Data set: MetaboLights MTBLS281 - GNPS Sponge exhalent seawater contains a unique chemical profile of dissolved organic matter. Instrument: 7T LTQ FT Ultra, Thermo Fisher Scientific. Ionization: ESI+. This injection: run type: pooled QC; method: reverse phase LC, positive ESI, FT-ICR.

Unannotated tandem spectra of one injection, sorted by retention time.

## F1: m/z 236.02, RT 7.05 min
| m/z | rel. int. |
|---|---|
| 142.0143 | 21 |
| 150.1042 | 8 |
| 176.0937 | 13 |
| 178.1743 | 11 |
| 179.0396 | 14 |
| 180.2046 | 5 |
| 189.2288 | 6 |
| 190.1575 | 25 |
| 191.0808 | 5 |
| 192.1213 | 13 |
| 194.1040 | 7 |
| 204.0663 | 6 |
| 208.0480 | 8 |
| 214.0543 | 6 |
| 217.0584 | 22 |
| 218.1257 | 100 |
| 219.0602 | 12 |
| 226.9056 | 6 |

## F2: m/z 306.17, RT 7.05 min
| m/z | rel. int. |
|---|---|
| 159.9595 | 16 |
| 177.0189 | 76 |
| 218.1920 | 7 |
| 230.1600 | 4 |
| 232.1517 | 8 |
| 243.1297 | 8 |
| 244.1042 | 10 |
| 245.0135 | 5 |
| 246.1294 | 8 |
| 260.2121 | 17 |
| 261.1183 | 6 |
| 262.1620 | 16 |
| 263.1255 | 4 |
| 270.1502 | 10 |
| 278.0803 | 5 |
| 287.1154 | 16 |
| 288.1156 | 100 |
| 289.0410 | 40 |

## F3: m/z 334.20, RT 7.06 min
| m/z | rel. int. |
|---|---|
| 244.1895 | 7 |
| 247.9834 | 4 |
| 260.1365 | 6 |
| 270.1725 | 6 |
| 272.2892 | 8 |
| 273.2664 | 4 |
| 274.0927 | 9 |
| 278.0983 | 5 |
| 288.1062 | 11 |
| 289.1493 | 7 |
| 290.1756 | 15 |
| 291.2375 | 5 |
| 298.1171 | 7 |
| 298.9987 | 5 |
| 302.0649 | 4 |
| 306.2063 | 4 |
| 316.1306 | 100 |
| 317.0854 | 31 |

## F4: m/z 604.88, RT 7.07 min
| m/z | rel. int. |
|---|---|
| 525.2422 | 7 |
| 541.1254 | 5 |
| 542.2358 | 7 |
| 543.1808 | 8 |
| 545.2078 | 5 |
| 551.1736 | 8 |
| 557.9567 | 7 |
| 559.0856 | 7 |
| 560.0852 | 16 |
| 561.3995 | 11 |
| 567.8198 | 8 |
| 568.8994 | 26 |
| 570.0425 | 11 |
| 572.1600 | 4 |
| 574.1871 | 5 |
| 586.2030 | 88 |
| 587.2329 | 100 |
| 588.1560 | 12 |

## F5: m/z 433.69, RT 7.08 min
| m/z | rel. int. |
|---|---|
| 304.2789 | 5 |
| 362.1948 | 5 |
| 371.2755 | 7 |
| 372.1449 | 9 |
| 373.0782 | 6 |
| 374.1365 | 7 |
| 380.0124 | 6 |
| 387.2269 | 11 |
| 388.1729 | 14 |
| 389.1116 | 23 |
| 390.1636 | 19 |
| 397.1071 | 20 |
| 398.1666 | 20 |
| 398.9564 | 6 |
| 402.1819 | 4 |
| 415.1306 | 98 |
| 416.1697 | 100 |
| 417.2829 | 11 |

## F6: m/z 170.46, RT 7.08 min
| m/z | rel. int. |
|---|---|
| 82.0734 | 4 |
| 100.0427 | 4 |
| 109.9606 | 18 |
| 110.9652 | 13 |
| 124.0571 | 12 |
| 124.9908 | 3 |
| 125.9352 | 6 |
| 126.9275 | 5 |
| 127.8716 | 58 |
| 134.8891 | 5 |
| 138.0962 | 8 |
| 142.0084 | 17 |
| 143.1327 | 4 |
| 152.0019 | 100 |
| 152.9791 | 23 |

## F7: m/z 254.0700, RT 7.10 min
| m/z | rel. int. |
|---|---|
| 87.9360 | 100 |
| 101.9168 | 24 |
| 114.0372 | 9 |
| 115.9798 | 14 |
| 129.9447 | 45 |
| 138.8219 | 5 |
| 148.0367 | 58 |
| 158.0518 | 8 |
| 162.0293 | 61 |
| 164.0589 | 6 |
| 170.0944 | 23 |
| 176.0518 | 9 |
| 180.0114 | 49 |
| 189.9903 | 6 |
| 211.9845 | 7 |
| 220.0374 | 7 |
| 235.0741 | 22 |
| 236.0978 | 56 |

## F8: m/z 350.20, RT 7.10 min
| m/z | rel. int. |
|---|---|
| 232.0863 | 4 |
| 246.1234 | 5 |
| 276.2572 | 5 |
| 286.2066 | 11 |
| 288.1673 | 11 |
| 290.2447 | 6 |
| 291.3412 | 4 |
| 304.1334 | 12 |
| 305.1539 | 9 |
| 306.2210 | 16 |
| 307.0495 | 4 |
| 314.1593 | 6 |
| 315.0815 | 7 |
| 318.0428 | 5 |
| 322.1690 | 7 |
| 332.1456 | 100 |
| 333.0869 | 38 |
| 341.1734 | 5 |

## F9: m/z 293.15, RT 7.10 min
| m/z | rel. int. |
|---|---|
| 227.1082 | 7 |
| 231.1836 | 5 |
| 232.1235 | 6 |
| 233.1017 | 9 |
| 234.1867 | 4 |
| 246.1190 | 4 |
| 247.1070 | 19 |
| 248.1490 | 12 |
| 249.0858 | 16 |
| 257.0188 | 4 |
| 260.9383 | 7 |
| 263.1577 | 4 |
| 264.2097 | 3 |
| 265.1499 | 14 |
| 274.2342 | 18 |
| 275.1190 | 100 |
| 276.0374 | 11 |

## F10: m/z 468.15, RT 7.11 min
| m/z | rel. int. |
|---|---|
| 378.1719 | 3 |
| 403.9932 | 4 |
| 405.1880 | 4 |
| 406.0650 | 8 |
| 407.2199 | 5 |
| 408.1166 | 5 |
| 421.0779 | 3 |
| 422.1227 | 8 |
| 423.1089 | 9 |
| 424.1974 | 11 |
| 431.1922 | 4 |
| 432.0121 | 10 |
| 433.1179 | 7 |
| 436.1174 | 4 |
| 449.0683 | 49 |
| 450.1434 | 100 |
| 450.9920 | 24 |
| 458.4904 | 8 |

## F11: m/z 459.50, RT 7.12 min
| m/z | rel. int. |
|---|---|
| 379.0893 | 3 |
| 395.0971 | 4 |
| 397.0096 | 11 |
| 398.0546 | 5 |
| 399.1605 | 8 |
| 401.0154 | 4 |
| 404.9616 | 4 |
| 413.0144 | 12 |
| 414.1770 | 11 |
| 415.1248 | 15 |
| 416.1708 | 10 |
| 422.8913 | 18 |
| 424.1672 | 11 |
| 427.2101 | 4 |
| 441.1049 | 100 |
| 442.1729 | 70 |
| 443.1289 | 7 |
| 449.8265 | 4 |

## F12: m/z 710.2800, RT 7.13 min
| m/z | rel. int. |
|---|---|
| 357.2192 | 5 |
| 583.3790 | 6 |
| 614.8539 | 6 |
| 630.2145 | 11 |
| 646.0958 | 5 |
| 648.1299 | 10 |
| 650.2740 | 8 |
| 664.3574 | 7 |
| 666.2288 | 24 |
| 671.7287 | 7 |
| 674.2711 | 15 |
| 675.1047 | 12 |
| 680.3203 | 6 |
| 688.2244 | 8 |
| 692.1794 | 100 |
| 693.3983 | 13 |
| 700.3383 | 5 |
| 701.2509 | 7 |

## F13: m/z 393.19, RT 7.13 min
| m/z | rel. int. |
|---|---|
| 303.1256 | 3 |
| 313.0100 | 4 |
| 319.1278 | 4 |
| 329.0956 | 3 |
| 331.0614 | 7 |
| 332.0048 | 3 |
| 334.0810 | 4 |
| 347.1258 | 14 |
| 347.9709 | 3 |
| 349.1279 | 21 |
| 357.0784 | 10 |
| 361.1855 | 6 |
| 363.3232 | 3 |
| 365.3163 | 3 |
| 374.4292 | 5 |
| 375.1719 | 100 |
| 376.1722 | 21 |

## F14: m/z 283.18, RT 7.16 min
| m/z | rel. int. |
|---|---|
| 88.9109 | 55 |
| 132.9900 | 100 |
| 176.9995 | 84 |
| 195.0451 | 17 |
| 221.0515 | 12 |
| 222.1324 | 4 |
| 223.2441 | 6 |
| 224.1564 | 4 |
| 225.1146 | 4 |
| 236.1786 | 5 |
| 237.0286 | 17 |
| 238.2006 | 7 |
| 239.1194 | 21 |
| 247.0427 | 8 |
| 255.2257 | 4 |
| 264.1752 | 15 |
| 265.0810 | 80 |
| 265.9693 | 14 |

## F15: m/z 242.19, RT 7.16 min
| m/z | rel. int. |
|---|---|
| 182.0657 | 6 |
| 200.0591 | 9 |
| 207.1184 | 7 |
| 214.1546 | 3 |
| 224.0796 | 100 |
| 225.0148 | 4 |

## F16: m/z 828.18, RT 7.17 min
| m/z | rel. int. |
|---|---|
| 323.3883 | 8 |
| 521.4419 | 7 |
| 580.3794 | 8 |
| 585.0638 | 9 |
| 639.5050 | 10 |
| 698.4116 | 7 |
| 738.2667 | 11 |
| 746.7085 | 6 |
| 748.1602 | 8 |
| 766.1617 | 9 |
| 783.9203 | 10 |
| 784.5320 | 6 |
| 791.7921 | 38 |
| 806.2681 | 15 |
| 807.2492 | 12 |
| 809.4532 | 24 |
| 810.2295 | 100 |
| 816.4555 | 14 |

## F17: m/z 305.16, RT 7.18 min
| m/z | rel. int. |
|---|---|
| 206.1200 | 24 |
| 231.2076 | 6 |
| 242.0751 | 7 |
| 243.1202 | 8 |
| 244.0841 | 9 |
| 245.1503 | 8 |
| 258.3109 | 7 |
| 259.1421 | 13 |
| 260.1785 | 17 |
| 261.0965 | 27 |
| 262.1454 | 11 |
| 269.1214 | 8 |
| 273.1928 | 9 |
| 276.2974 | 6 |
| 277.1828 | 7 |
| 286.2017 | 40 |
| 287.1160 | 100 |
| 288.1547 | 26 |

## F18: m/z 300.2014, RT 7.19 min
| m/z | rel. int. |
|---|---|
| 228.1813 | 4 |
| 239.0829 | 5 |
| 240.1539 | 5 |
| 242.0920 | 5 |
| 255.0392 | 17 |
| 256.0555 | 6 |
| 257.0440 | 15 |
| 257.9837 | 4 |
| 265.0843 | 9 |
| 269.0365 | 3 |
| 271.3066 | 3 |
| 273.1543 | 7 |
| 282.1847 | 7 |
| 283.0834 | 100 |
| 284.1532 | 79 |

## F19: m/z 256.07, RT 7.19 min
| m/z | rel. int. |
|---|---|
| 87.9561 | 43 |
| 101.9894 | 8 |
| 148.1710 | 10 |
| 149.9766 | 43 |
| 164.1223 | 7 |
| 179.9712 | 10 |
| 182.0222 | 54 |
| 196.1324 | 39 |
| 209.1305 | 10 |
| 210.0613 | 14 |
| 212.0245 | 7 |
| 214.0972 | 10 |
| 220.0390 | 7 |
| 228.1349 | 8 |
| 237.1127 | 28 |
| 238.0822 | 100 |
| 239.0501 | 14 |
| 246.9244 | 8 |

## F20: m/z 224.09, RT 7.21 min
| m/z | rel. int. |
|---|---|
| 87.9329 | 6 |
| 98.0193 | 12 |
| 98.9544 | 5 |
| 115.9956 | 30 |
| 116.9773 | 10 |
| 129.9869 | 22 |
| 130.9810 | 13 |
| 131.9575 | 15 |
| 144.0802 | 6 |
| 144.9977 | 5 |
| 145.9809 | 4 |
| 147.9832 | 16 |
| 149.0139 | 11 |
| 150.0084 | 13 |
| 163.9997 | 4 |
| 178.0314 | 5 |
| 205.0489 | 49 |
| 206.0154 | 100 |

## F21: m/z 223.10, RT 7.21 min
| m/z | rel. int. |
|---|---|
| 87.9562 | 9 |
| 97.9949 | 14 |
| 116.0446 | 38 |
| 117.0373 | 4 |
| 130.0216 | 45 |
| 130.9952 | 5 |
| 144.0853 | 12 |
| 148.0495 | 27 |
| 204.0480 | 100 |
| 205.0584 | 21 |

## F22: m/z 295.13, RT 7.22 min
| m/z | rel. int. |
|---|---|
| 119.9476 | 19 |
| 166.0330 | 100 |
| 178.1392 | 4 |
| 194.1319 | 3 |
| 231.0985 | 3 |
| 234.1358 | 4 |
| 235.0619 | 7 |
| 236.1084 | 4 |
| 248.1073 | 6 |
| 249.0425 | 15 |
| 250.1682 | 5 |
| 251.0935 | 14 |
| 259.1061 | 5 |
| 263.0320 | 8 |
| 267.1607 | 6 |
| 276.1398 | 29 |
| 277.0337 | 78 |
| 278.0967 | 19 |

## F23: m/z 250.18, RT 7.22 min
| m/z | rel. int. |
|---|---|
| 156.0579 | 39 |
| 178.2171 | 4 |
| 180.1473 | 4 |
| 190.1596 | 12 |
| 204.1258 | 12 |
| 205.1309 | 5 |
| 206.1538 | 12 |
| 208.1789 | 5 |
| 214.1326 | 4 |
| 219.1686 | 4 |
| 220.1955 | 4 |
| 221.0500 | 13 |
| 222.0515 | 7 |
| 231.1895 | 4 |
| 232.0677 | 100 |
| 233.0519 | 20 |
| 235.0115 | 4 |
| 240.9000 | 6 |

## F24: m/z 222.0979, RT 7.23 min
| m/z | rel. int. |
|---|---|
| 87.9178 | 7 |
| 98.0029 | 13 |
| 116.0565 | 32 |
| 130.0087 | 44 |
| 144.0558 | 14 |
| 148.0105 | 22 |
| 204.0140 | 100 |

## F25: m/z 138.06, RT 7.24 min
| m/z | rel. int. |
|---|---|
| 69.0524 | 12 |
| 70.0480 | 7 |
| 71.9904 | 4 |
| 82.0781 | 28 |
| 83.0352 | 7 |
| 95.9562 | 100 |
| 97.1053 | 27 |
| 102.0161 | 3 |
| 109.0636 | 17 |
| 110.0396 | 40 |
| 111.0166 | 24 |
| 119.9641 | 47 |
| 120.9556 | 25 |

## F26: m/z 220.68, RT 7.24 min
| m/z | rel. int. |
|---|---|
| 149.9814 | 5 |
| 160.0234 | 4 |
| 161.0155 | 9 |
| 161.9316 | 6 |
| 164.0859 | 9 |
| 174.0299 | 13 |
| 175.0800 | 9 |
| 176.0475 | 10 |
| 177.0696 | 19 |
| 178.0088 | 19 |
| 179.0946 | 8 |
| 188.0207 | 6 |
| 192.2158 | 10 |
| 193.0827 | 7 |
| 202.0513 | 86 |
| 203.1052 | 100 |
| 204.1006 | 9 |
| 205.1954 | 7 |

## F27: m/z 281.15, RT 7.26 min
| m/z | rel. int. |
|---|---|
| 147.0415 | 16 |
| 165.0598 | 35 |
| 183.0254 | 12 |
| 209.1717 | 4 |
| 218.9968 | 4 |
| 221.1329 | 6 |
| 222.0573 | 4 |
| 234.2586 | 4 |
| 235.0673 | 14 |
| 236.1120 | 6 |
| 237.1503 | 12 |
| 244.9969 | 9 |
| 249.1888 | 8 |
| 253.1327 | 9 |
| 262.0968 | 20 |
| 263.1023 | 100 |
| 263.9855 | 12 |
| 272.3143 | 7 |

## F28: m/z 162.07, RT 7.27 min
| m/z | rel. int. |
|---|---|
| 118.9196 | 43 |
| 119.9374 | 100 |
| 136.9843 | 4 |
| 137.9229 | 4 |
| 144.0348 | 3 |
| 152.9448 | 4 |
| 162.0720 | 20 |

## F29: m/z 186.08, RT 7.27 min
| m/z | rel. int. |
|---|---|
| 73.9465 | 3 |
| 116.1265 | 3 |
| 126.0939 | 17 |
| 127.0256 | 11 |
| 130.0009 | 13 |
| 138.1040 | 6 |
| 140.1063 | 14 |
| 142.0534 | 9 |
| 143.9779 | 24 |
| 153.9956 | 5 |
| 158.1486 | 7 |
| 166.2032 | 3 |
| 168.0079 | 100 |
| 169.0598 | 4 |

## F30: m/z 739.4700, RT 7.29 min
| m/z | rel. int. |
|---|---|
| 455.2267 | 4 |
| 503.2331 | 4 |
| 522.1195 | 3 |
| 541.9605 | 5 |
| 567.4382 | 4 |
| 659.0162 | 7 |
| 676.8255 | 5 |
| 678.5919 | 6 |
| 694.1701 | 5 |
| 695.2609 | 15 |
| 703.0761 | 9 |
| 704.3437 | 5 |
| 707.2031 | 5 |
| 715.1164 | 5 |
| 717.9948 | 5 |
| 721.0840 | 100 |
| 722.0019 | 44 |
| 729.9532 | 8 |

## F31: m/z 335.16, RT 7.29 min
| m/z | rel. int. |
|---|---|
| 271.1349 | 4 |
| 273.0205 | 4 |
| 275.0818 | 4 |
| 276.1334 | 3 |
| 289.0783 | 9 |
| 290.0442 | 5 |
| 291.0489 | 15 |
| 292.1226 | 6 |
| 299.2267 | 7 |
| 305.1711 | 4 |
| 307.2410 | 5 |
| 316.2182 | 11 |
| 317.1804 | 100 |
| 318.1186 | 15 |
| 325.7315 | 3 |

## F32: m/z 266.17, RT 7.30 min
| m/z | rel. int. |
|---|---|
| 153.0575 | 5 |
| 178.1230 | 45 |
| 180.2149 | 4 |
| 194.1663 | 4 |
| 202.1552 | 3 |
| 204.2074 | 4 |
| 206.1122 | 14 |
| 220.1080 | 28 |
| 221.0225 | 4 |
| 222.1353 | 8 |
| 224.0277 | 6 |
| 230.1567 | 5 |
| 234.1723 | 5 |
| 237.0051 | 3 |
| 238.0297 | 6 |
| 248.0913 | 100 |
| 249.1704 | 9 |

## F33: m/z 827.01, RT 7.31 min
| m/z | rel. int. |
|---|---|
| 339.0924 | 10 |
| 522.6131 | 11 |
| 549.7648 | 8 |
| 611.4092 | 10 |
| 729.8856 | 10 |
| 762.1329 | 16 |
| 764.0443 | 13 |
| 767.3682 | 8 |
| 772.5075 | 8 |
| 780.0179 | 17 |
| 782.2790 | 23 |
| 790.0712 | 16 |
| 791.2335 | 24 |
| 796.3376 | 10 |
| 804.3987 | 13 |
| 808.1312 | 100 |
| 809.0131 | 50 |
| 809.6036 | 13 |

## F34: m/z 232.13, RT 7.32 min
| m/z | rel. int. |
|---|---|
| 152.0423 | 4 |
| 158.1049 | 6 |
| 162.1697 | 4 |
| 172.0689 | 5 |
| 174.1173 | 7 |
| 176.2065 | 6 |
| 186.0392 | 48 |
| 187.1536 | 4 |
| 188.2096 | 18 |
| 190.2017 | 6 |
| 196.0505 | 10 |
| 196.9691 | 12 |
| 200.0464 | 6 |
| 204.0975 | 19 |
| 214.0922 | 100 |
| 215.0312 | 24 |
| 217.1777 | 12 |
| 223.2670 | 4 |

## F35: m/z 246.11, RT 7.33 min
| m/z | rel. int. |
|---|---|
| 186.1739 | 3 |
| 200.1475 | 7 |
| 202.1008 | 14 |
| 204.0646 | 4 |
| 218.1536 | 4 |
| 228.1246 | 100 |
| 228.9843 | 5 |

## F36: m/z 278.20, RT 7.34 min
| m/z | rel. int. |
|---|---|
| 102.9672 | 3 |
| 156.0386 | 8 |
| 174.0623 | 100 |
| 218.0989 | 5 |
| 232.1209 | 5 |
| 234.1545 | 5 |
| 236.1154 | 28 |
| 242.0806 | 4 |
| 260.1471 | 38 |
| 261.0865 | 3 |

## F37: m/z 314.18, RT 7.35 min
| m/z | rel. int. |
|---|---|
| 214.1819 | 4 |
| 240.1895 | 4 |
| 252.2157 | 8 |
| 254.1217 | 10 |
| 260.1423 | 4 |
| 268.0363 | 10 |
| 269.0943 | 4 |
| 270.1413 | 12 |
| 272.0509 | 3 |
| 277.9908 | 15 |
| 282.0028 | 6 |
| 286.1159 | 7 |
| 296.1283 | 100 |
| 297.0919 | 63 |
| 305.0601 | 6 |

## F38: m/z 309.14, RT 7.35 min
| m/z | rel. int. |
|---|---|
| 245.0993 | 3 |
| 247.0817 | 6 |
| 248.0365 | 8 |
| 249.2207 | 6 |
| 250.1146 | 4 |
| 262.1094 | 6 |
| 263.1826 | 9 |
| 264.0966 | 7 |
| 265.1550 | 100 |
| 266.1000 | 3 |
| 272.2944 | 6 |
| 273.1510 | 5 |
| 277.0821 | 5 |
| 281.2918 | 5 |
| 290.1201 | 32 |
| 291.1218 | 78 |
| 292.0627 | 12 |

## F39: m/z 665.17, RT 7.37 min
| m/z | rel. int. |
|---|---|
| 478.3155 | 6 |
| 558.1290 | 5 |
| 575.3615 | 5 |
| 601.5047 | 6 |
| 603.0521 | 12 |
| 611.2206 | 6 |
| 619.0057 | 5 |
| 621.1953 | 22 |
| 628.2502 | 14 |
| 629.1686 | 18 |
| 636.0517 | 7 |
| 646.1799 | 23 |
| 647.0174 | 100 |
| 648.1248 | 17 |
| 653.1293 | 5 |
| 654.6132 | 7 |
| 655.8514 | 7 |
| 656.4661 | 5 |

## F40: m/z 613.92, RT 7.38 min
| m/z | rel. int. |
|---|---|
| 482.2510 | 6 |
| 507.2611 | 6 |
| 534.0459 | 6 |
| 551.2560 | 8 |
| 552.2924 | 4 |
| 560.1585 | 4 |
| 564.4385 | 5 |
| 567.0991 | 5 |
| 568.1351 | 7 |
| 569.2745 | 19 |
| 570.2571 | 17 |
| 577.1379 | 21 |
| 577.9716 | 14 |
| 578.7097 | 8 |
| 595.1323 | 100 |
| 596.1470 | 82 |
| 597.0267 | 10 |
| 604.5688 | 6 |

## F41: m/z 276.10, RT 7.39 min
| m/z | rel. int. |
|---|---|
| 163.1604 | 4 |
| 190.2364 | 5 |
| 202.0393 | 5 |
| 214.2289 | 5 |
| 215.2552 | 5 |
| 216.1766 | 9 |
| 217.1186 | 4 |
| 218.0802 | 8 |
| 230.1988 | 20 |
| 231.0726 | 7 |
| 232.1456 | 19 |
| 234.1643 | 8 |
| 240.0564 | 4 |
| 244.1541 | 5 |
| 248.1770 | 10 |
| 257.1062 | 22 |
| 258.1098 | 100 |
| 259.0444 | 15 |

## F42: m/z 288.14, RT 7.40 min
| m/z | rel. int. |
|---|---|
| 228.1386 | 8 |
| 234.1597 | 8 |
| 242.1105 | 7 |
| 244.1196 | 8 |
| 252.1026 | 100 |
| 260.2414 | 3 |
| 269.2171 | 5 |
| 270.1107 | 59 |
| 271.0008 | 6 |

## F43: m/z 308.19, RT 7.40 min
| m/z | rel. int. |
|---|---|
| 178.1934 | 3 |
| 220.0644 | 3 |
| 235.9902 | 5 |
| 244.1965 | 9 |
| 246.1775 | 5 |
| 248.0887 | 12 |
| 249.2315 | 4 |
| 261.1782 | 4 |
| 262.1214 | 16 |
| 263.3206 | 3 |
| 264.2083 | 13 |
| 272.1657 | 9 |
| 276.1258 | 3 |
| 280.1540 | 4 |
| 289.1666 | 13 |
| 290.1594 | 100 |
| 291.1374 | 20 |

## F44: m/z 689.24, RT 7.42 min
| m/z | rel. int. |
|---|---|
| 385.7657 | 5 |
| 392.7966 | 6 |
| 453.1158 | 5 |
| 590.8738 | 7 |
| 599.2107 | 8 |
| 607.1053 | 6 |
| 635.2128 | 6 |
| 644.2416 | 13 |
| 645.4631 | 7 |
| 652.1815 | 5 |
| 653.0839 | 12 |
| 654.1839 | 5 |
| 656.2546 | 7 |
| 670.2400 | 36 |
| 671.2252 | 100 |
| 672.1225 | 22 |
| 679.3004 | 8 |
| 680.2921 | 12 |

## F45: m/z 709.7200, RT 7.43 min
| m/z | rel. int. |
|---|---|
| 455.7438 | 4 |
| 499.2566 | 4 |
| 579.2979 | 3 |
| 611.0492 | 4 |
| 633.2863 | 4 |
| 647.1975 | 7 |
| 648.1277 | 4 |
| 655.1797 | 7 |
| 662.3936 | 4 |
| 663.1771 | 5 |
| 665.2442 | 28 |
| 666.2797 | 10 |
| 673.0604 | 16 |
| 674.1198 | 7 |
| 686.7349 | 4 |
| 691.1127 | 100 |
| 692.1278 | 62 |
| 694.8902 | 4 |

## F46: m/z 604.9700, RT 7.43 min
| m/z | rel. int. |
|---|---|
| 500.1715 | 5 |
| 524.2272 | 9 |
| 542.0969 | 5 |
| 542.8985 | 8 |
| 544.1297 | 4 |
| 551.0648 | 12 |
| 559.2393 | 4 |
| 560.2399 | 20 |
| 561.2914 | 17 |
| 568.0657 | 11 |
| 569.1400 | 20 |
| 570.1815 | 6 |
| 573.0544 | 6 |
| 585.6213 | 5 |
| 586.2533 | 100 |
| 587.2177 | 92 |
| 588.2899 | 7 |
| 595.5930 | 9 |

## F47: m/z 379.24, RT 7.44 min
| m/z | rel. int. |
|---|---|
| 305.1146 | 3 |
| 317.1712 | 6 |
| 319.0529 | 6 |
| 333.0208 | 7 |
| 334.2120 | 10 |
| 335.1968 | 16 |
| 336.1597 | 7 |
| 343.0513 | 10 |
| 344.0300 | 4 |
| 347.2686 | 4 |
| 351.0913 | 4 |
| 361.0316 | 100 |
| 362.1223 | 22 |
| 370.1479 | 3 |

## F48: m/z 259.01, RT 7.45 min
| m/z | rel. int. |
|---|---|
| 145.9499 | 9 |
| 159.9289 | 43 |
| 173.1313 | 10 |
| 198.0730 | 13 |
| 199.1217 | 14 |
| 212.0139 | 14 |
| 213.0765 | 19 |
| 214.1325 | 23 |
| 215.1209 | 13 |
| 216.1054 | 9 |
| 223.1538 | 7 |
| 227.0874 | 7 |
| 230.1691 | 20 |
| 231.2037 | 20 |
| 237.0488 | 8 |
| 240.1343 | 55 |
| 241.0866 | 100 |
| 242.0742 | 57 |

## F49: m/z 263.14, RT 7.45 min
| m/z | rel. int. |
|---|---|
| 115.9673 | 14 |
| 175.2056 | 3 |
| 189.2243 | 4 |
| 201.1791 | 4 |
| 203.0949 | 8 |
| 216.0398 | 4 |
| 217.0640 | 15 |
| 218.0527 | 8 |
| 219.0969 | 13 |
| 220.1111 | 4 |
| 220.9720 | 8 |
| 227.2392 | 4 |
| 231.0274 | 6 |
| 233.1081 | 7 |
| 235.0803 | 6 |
| 244.1217 | 11 |
| 245.1340 | 100 |
| 246.1077 | 18 |

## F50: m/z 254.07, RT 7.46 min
| m/z | rel. int. |
|---|---|
| 87.9089 | 32 |
| 101.9433 | 21 |
| 129.9369 | 13 |
| 147.9972 | 19 |
| 154.9688 | 22 |
| 161.9628 | 10 |
| 170.0942 | 8 |
| 179.9957 | 26 |
| 192.2321 | 7 |
| 206.9971 | 7 |
| 208.1237 | 15 |
| 209.1821 | 8 |
| 210.1708 | 9 |
| 226.0473 | 10 |
| 235.0882 | 26 |
| 236.1025 | 100 |
| 237.1491 | 19 |
| 245.1365 | 7 |

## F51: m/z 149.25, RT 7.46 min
| m/z | rel. int. |
|---|---|
| 68.0015 | 9 |
| 79.0336 | 6 |
| 91.9435 | 4 |
| 99.1130 | 4 |
| 103.8933 | 4 |
| 104.9801 | 22 |
| 107.0788 | 22 |
| 107.9784 | 16 |
| 112.9836 | 19 |
| 114.1415 | 6 |
| 120.8861 | 97 |
| 121.9596 | 6 |
| 123.1092 | 6 |
| 130.9083 | 100 |
| 131.8329 | 22 |
| 133.9659 | 4 |
| 138.9597 | 8 |

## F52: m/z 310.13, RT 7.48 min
| m/z | rel. int. |
|---|---|
| 178.1161 | 5 |
| 220.0242 | 18 |
| 224.0255 | 7 |
| 236.1997 | 4 |
| 238.0040 | 5 |
| 246.1450 | 6 |
| 248.1447 | 25 |
| 249.0657 | 6 |
| 250.1398 | 12 |
| 264.1456 | 15 |
| 265.1911 | 4 |
| 266.1709 | 22 |
| 274.2216 | 11 |
| 278.1341 | 4 |
| 282.1170 | 14 |
| 291.1786 | 35 |
| 292.1003 | 100 |
| 293.1255 | 12 |

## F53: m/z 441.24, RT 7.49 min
| m/z | rel. int. |
|---|---|
| 298.0951 | 3 |
| 361.1843 | 3 |
| 376.9921 | 3 |
| 379.1106 | 6 |
| 380.2149 | 3 |
| 381.1333 | 3 |
| 395.1737 | 13 |
| 396.2042 | 4 |
| 397.1523 | 12 |
| 398.1469 | 5 |
| 405.1111 | 12 |
| 406.2266 | 7 |
| 409.0981 | 6 |
| 423.0215 | 100 |
| 424.1239 | 33 |
| 431.8169 | 4 |

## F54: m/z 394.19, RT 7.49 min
| m/z | rel. int. |
|---|---|
| 330.0395 | 3 |
| 332.1897 | 12 |
| 332.9859 | 4 |
| 334.1433 | 9 |
| 335.1565 | 3 |
| 348.1414 | 13 |
| 350.1208 | 17 |
| 358.0940 | 10 |
| 362.1803 | 9 |
| 364.0840 | 4 |
| 366.1099 | 5 |
| 376.1295 | 100 |
| 377.0751 | 19 |
| 384.9386 | 4 |

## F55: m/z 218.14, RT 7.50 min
| m/z | rel. int. |
|---|---|
| 126.0552 | 7 |
| 138.0542 | 5 |
| 158.1488 | 5 |
| 162.1124 | 5 |
| 167.9688 | 20 |
| 172.0419 | 13 |
| 174.1734 | 12 |
| 175.1115 | 9 |
| 176.0731 | 12 |
| 177.0131 | 7 |
| 182.0521 | 5 |
| 182.9796 | 100 |
| 185.9260 | 18 |
| 189.1324 | 4 |
| 190.0307 | 21 |
| 200.0361 | 63 |
| 200.9409 | 73 |
| 203.1114 | 4 |

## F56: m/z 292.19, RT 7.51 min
| m/z | rel. int. |
|---|---|
| 132.9996 | 7 |
| 173.0979 | 6 |
| 187.1071 | 10 |
| 193.1490 | 9 |
| 201.0892 | 6 |
| 215.0563 | 9 |
| 229.0619 | 8 |
| 230.1611 | 7 |
| 232.0408 | 7 |
| 233.0959 | 6 |
| 246.0758 | 18 |
| 247.1524 | 14 |
| 248.0829 | 22 |
| 256.0981 | 9 |
| 257.1493 | 15 |
| 273.1485 | 7 |
| 274.0745 | 100 |
| 275.1723 | 20 |

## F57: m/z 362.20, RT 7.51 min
| m/z | rel. int. |
|---|---|
| 298.2815 | 4 |
| 300.1912 | 9 |
| 301.1665 | 4 |
| 302.0552 | 9 |
| 316.1628 | 20 |
| 317.1666 | 7 |
| 318.1603 | 40 |
| 319.1145 | 8 |
| 326.2341 | 13 |
| 327.0597 | 8 |
| 330.1487 | 4 |
| 332.1900 | 5 |
| 333.2568 | 4 |
| 334.1249 | 5 |
| 343.2679 | 17 |
| 344.1220 | 100 |
| 345.1968 | 42 |
| 362.2010 | 13 |

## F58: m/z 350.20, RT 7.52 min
| m/z | rel. int. |
|---|---|
| 285.1474 | 3 |
| 288.1400 | 5 |
| 289.2265 | 4 |
| 290.1049 | 6 |
| 291.0882 | 7 |
| 304.1179 | 12 |
| 305.1261 | 5 |
| 306.1587 | 12 |
| 314.1459 | 6 |
| 315.0175 | 3 |
| 331.1621 | 8 |
| 332.0913 | 100 |
| 333.0922 | 17 |

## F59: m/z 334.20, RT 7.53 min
| m/z | rel. int. |
|---|---|
| 176.1593 | 4 |
| 234.1358 | 4 |
| 236.1720 | 64 |
| 254.1036 | 15 |
| 272.0080 | 10 |
| 274.1192 | 8 |
| 275.0995 | 4 |
| 276.0506 | 4 |
| 288.1238 | 20 |
| 289.1249 | 8 |
| 290.1589 | 21 |
| 292.1563 | 5 |
| 298.0852 | 11 |
| 302.1242 | 4 |
| 306.1445 | 5 |
| 315.3174 | 4 |
| 316.1535 | 100 |
| 317.0825 | 25 |

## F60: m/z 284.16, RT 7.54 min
| m/z | rel. int. |
|---|---|
| 170.0629 | 6 |
| 222.1431 | 6 |
| 224.0755 | 6 |
| 240.1265 | 13 |
| 248.0734 | 10 |
| 265.1559 | 4 |
| 266.1555 | 100 |
| 267.0369 | 4 |
| 284.1598 | 12 |

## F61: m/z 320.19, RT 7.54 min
| m/z | rel. int. |
|---|---|
| 231.0831 | 5 |
| 234.1229 | 5 |
| 258.1142 | 6 |
| 260.1239 | 12 |
| 262.0694 | 3 |
| 274.0730 | 18 |
| 275.1229 | 10 |
| 276.1493 | 15 |
| 277.0709 | 5 |
| 278.1671 | 3 |
| 284.0515 | 8 |
| 284.9812 | 5 |
| 288.0117 | 6 |
| 292.2492 | 8 |
| 302.1450 | 100 |
| 303.1596 | 32 |

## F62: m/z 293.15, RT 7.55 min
| m/z | rel. int. |
|---|---|
| 193.1675 | 4 |
| 228.9908 | 4 |
| 230.1251 | 3 |
| 231.0430 | 4 |
| 232.0194 | 3 |
| 233.0816 | 5 |
| 246.0670 | 3 |
| 247.1352 | 12 |
| 248.0739 | 9 |
| 249.0906 | 15 |
| 257.0590 | 8 |
| 261.1160 | 4 |
| 263.2028 | 4 |
| 264.1712 | 5 |
| 265.0302 | 6 |
| 274.1405 | 27 |
| 275.1739 | 100 |
| 276.0916 | 12 |

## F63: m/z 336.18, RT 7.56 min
| m/z | rel. int. |
|---|---|
| 248.1961 | 3 |
| 261.0864 | 4 |
| 262.1096 | 3 |
| 272.1172 | 3 |
| 274.1117 | 7 |
| 275.1556 | 4 |
| 276.1536 | 13 |
| 278.2629 | 4 |
| 290.1696 | 15 |
| 291.1397 | 4 |
| 292.1577 | 17 |
| 300.2187 | 11 |
| 301.0864 | 6 |
| 304.3379 | 4 |
| 308.2030 | 7 |
| 318.1434 | 100 |
| 319.0237 | 19 |
| 326.7298 | 6 |

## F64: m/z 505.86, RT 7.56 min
| m/z | rel. int. |
|---|---|
| 442.1843 | 5 |
| 443.2379 | 14 |
| 446.1495 | 5 |
| 452.1844 | 7 |
| 459.1734 | 11 |
| 460.1513 | 10 |
| 461.1487 | 15 |
| 462.2081 | 14 |
| 469.1529 | 11 |
| 470.0586 | 19 |
| 471.0903 | 8 |
| 474.1614 | 6 |
| 486.6609 | 7 |
| 487.2449 | 82 |
| 488.1796 | 100 |
| 489.2331 | 14 |
| 496.4192 | 8 |
| 497.2573 | 7 |

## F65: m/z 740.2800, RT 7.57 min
| m/z | rel. int. |
|---|---|
| 376.3264 | 5 |
| 537.1314 | 5 |
| 552.1543 | 7 |
| 658.3060 | 9 |
| 660.1312 | 16 |
| 669.7839 | 6 |
| 686.1152 | 5 |
| 687.2000 | 6 |
| 696.2773 | 24 |
| 704.1154 | 22 |
| 704.7817 | 9 |
| 708.0516 | 10 |
| 708.9040 | 12 |
| 721.0878 | 9 |
| 722.0341 | 100 |
| 722.5988 | 8 |
| 723.1824 | 13 |
| 730.8191 | 8 |

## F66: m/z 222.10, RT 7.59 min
| m/z | rel. int. |
|---|---|
| 87.9658 | 14 |
| 98.0042 | 7 |
| 108.0181 | 4 |
| 116.0034 | 18 |
| 129.9830 | 25 |
| 144.0280 | 4 |
| 146.9982 | 3 |
| 148.0172 | 59 |
| 149.9855 | 9 |
| 162.0185 | 6 |
| 176.1721 | 5 |
| 177.1078 | 5 |
| 178.1120 | 4 |
| 179.9854 | 8 |
| 194.0567 | 5 |
| 203.0764 | 12 |
| 204.0763 | 100 |
| 204.9984 | 5 |

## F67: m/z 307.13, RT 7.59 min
| m/z | rel. int. |
|---|---|
| 205.0578 | 4 |
| 242.1800 | 4 |
| 244.1620 | 5 |
| 245.1479 | 14 |
| 246.0000 | 10 |
| 247.1813 | 19 |
| 248.0589 | 7 |
| 260.0983 | 10 |
| 261.1346 | 15 |
| 262.1860 | 12 |
| 263.1364 | 12 |
| 271.0838 | 8 |
| 275.1879 | 6 |
| 277.0660 | 5 |
| 279.0133 | 7 |
| 288.1606 | 55 |
| 289.1216 | 100 |
| 290.1107 | 15 |

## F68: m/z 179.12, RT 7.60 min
| m/z | rel. int. |
|---|---|
| 94.8750 | 6 |
| 107.0570 | 6 |
| 119.0520 | 11 |
| 121.0644 | 12 |
| 123.0204 | 19 |
| 123.9463 | 6 |
| 133.0179 | 31 |
| 133.9521 | 6 |
| 135.0286 | 10 |
| 136.9971 | 52 |
| 138.1134 | 5 |
| 147.1234 | 7 |
| 150.9677 | 71 |
| 152.1097 | 14 |
| 161.0491 | 100 |
| 162.0847 | 24 |
| 164.0467 | 8 |
| 169.8985 | 5 |

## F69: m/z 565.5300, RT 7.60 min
| m/z | rel. int. |
|---|---|
| 343.8633 | 3 |
| 418.3874 | 4 |
| 503.2025 | 9 |
| 504.2879 | 5 |
| 505.1931 | 3 |
| 511.1216 | 4 |
| 519.1337 | 5 |
| 520.2237 | 6 |
| 521.1814 | 14 |
| 522.0873 | 13 |
| 523.1798 | 4 |
| 529.0906 | 14 |
| 530.1281 | 17 |
| 534.2321 | 5 |
| 547.0867 | 100 |
| 548.0801 | 69 |
| 549.0094 | 3 |
| 556.3129 | 7 |

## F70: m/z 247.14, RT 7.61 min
| m/z | rel. int. |
|---|---|
| 129.9236 | 3 |
| 187.1030 | 2 |
| 188.0981 | 4 |
| 191.0280 | 2 |
| 201.0646 | 6 |
| 202.1190 | 4 |
| 203.1384 | 7 |
| 204.1600 | 2 |
| 205.1552 | 3 |
| 206.0622 | 3 |
| 215.0654 | 2 |
| 219.2037 | 6 |
| 228.2216 | 4 |
| 229.1575 | 35 |
| 230.0502 | 6 |
| 232.0871 | 4 |
| 238.1448 | 3 |
| 247.1413 | 100 |

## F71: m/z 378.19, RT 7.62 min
| m/z | rel. int. |
|---|---|
| 259.1619 | 26 |
| 260.0734 | 6 |
| 272.2006 | 6 |
| 316.1831 | 21 |
| 317.2214 | 7 |
| 318.1468 | 9 |
| 319.1965 | 6 |
| 331.2712 | 6 |
| 332.1207 | 13 |
| 333.2454 | 10 |
| 334.1657 | 28 |
| 342.1901 | 7 |
| 343.1996 | 7 |
| 346.2045 | 5 |
| 359.1935 | 35 |
| 360.1535 | 100 |
| 361.0657 | 40 |
| 369.1460 | 6 |

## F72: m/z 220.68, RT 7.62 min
| m/z | rel. int. |
|---|---|
| 174.1070 | 4 |
| 175.0360 | 5 |
| 176.1194 | 4 |
| 177.1739 | 5 |
| 177.9844 | 7 |
| 179.0135 | 6 |
| 188.0178 | 5 |
| 191.1310 | 4 |
| 192.0187 | 13 |
| 193.0513 | 5 |
| 202.0603 | 100 |
| 203.0980 | 55 |
| 204.1174 | 5 |
| 205.1886 | 4 |

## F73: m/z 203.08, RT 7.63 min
| m/z | rel. int. |
|---|---|
| 157.0128 | 100 |
| 161.0556 | 7 |
| 170.8914 | 3 |
| 174.9845 | 30 |
| 184.9858 | 94 |
| 186.0171 | 9 |

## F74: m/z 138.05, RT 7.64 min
| m/z | rel. int. |
|---|---|
| 68.9566 | 11 |
| 81.9417 | 15 |
| 92.9789 | 5 |
| 94.0369 | 5 |
| 95.9326 | 100 |
| 96.9690 | 16 |
| 109.9612 | 41 |
| 111.0780 | 8 |
| 119.9363 | 49 |
| 120.9750 | 29 |
| 123.1550 | 4 |
